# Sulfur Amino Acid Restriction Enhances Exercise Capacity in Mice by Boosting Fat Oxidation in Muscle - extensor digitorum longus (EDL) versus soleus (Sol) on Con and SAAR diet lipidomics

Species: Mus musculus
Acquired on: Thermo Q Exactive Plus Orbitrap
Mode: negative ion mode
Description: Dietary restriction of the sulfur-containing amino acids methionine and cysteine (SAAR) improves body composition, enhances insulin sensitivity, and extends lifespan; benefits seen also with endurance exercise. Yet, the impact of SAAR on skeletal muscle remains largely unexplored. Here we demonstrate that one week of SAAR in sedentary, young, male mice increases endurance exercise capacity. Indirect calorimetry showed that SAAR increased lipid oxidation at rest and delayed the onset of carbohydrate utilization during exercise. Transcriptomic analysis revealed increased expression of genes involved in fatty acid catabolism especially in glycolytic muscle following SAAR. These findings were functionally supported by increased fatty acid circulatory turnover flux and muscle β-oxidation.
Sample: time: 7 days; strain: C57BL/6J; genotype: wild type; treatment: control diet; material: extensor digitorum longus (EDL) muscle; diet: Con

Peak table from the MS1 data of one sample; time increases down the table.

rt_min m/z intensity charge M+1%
12.69 821.605 3.0e5 1 57
12.69 966.563 2.1e5 1 70
12.69 487.328 2.1e5 - -
12.69 633.474 1.7e5 - -
12.69 433.311 1.6e5 - -
12.71 665.573 3.6e5 1 44
12.71 888.576 3.4e5 1 62
12.71 896.542 2.0e5 1 61
12.71 251.165 2.0e5 - -
12.71 639.448 1.7e5 - -
12.71 760.518 1.7e5 1 46
12.71 670.562 1.6e5 - -
12.71 842.579 1.4e5 - -
12.73 774.507 9.9e5 1 58
12.73 504.348 9.5e5 1 42
12.73 437.327 1.8e5 - -
12.73 463.380 1.8e5 - -
12.73 805.477 1.6e5 - -
12.76 829.521 7.1e5 - -
12.76 549.416 6.8e5 1 38
12.76 282.252 2.6e5 - -
12.76 782.476 2.5e5 1 47
12.76 908.543 1.5e5 - -
12.78 637.578 4.8e5 1 46
12.78 418.296 3.4e5 - -
12.78 732.590 2.8e5 1 39
12.78 223.028 2.3e5 - -
12.78 612.412 2.1e5 - -
12.78 705.571 1.5e5 - -
12.78 868.533 1.4e5 - -
12.80 353.342 1.1e6 1 29
12.80 644.242 5.1e5 1 29
12.80 850.538 5.0e5 1 55
12.80 800.548 4.9e5 1 42
12.80 729.616 4.4e5 - -
12.80 288.031 3.6e5 - -
12.80 660.461 2.8e5 1 40
12.80 439.416 2.6e5 1 27
12.80 241.217 2.4e5 - -
12.80 425.364 2.4e5 - -
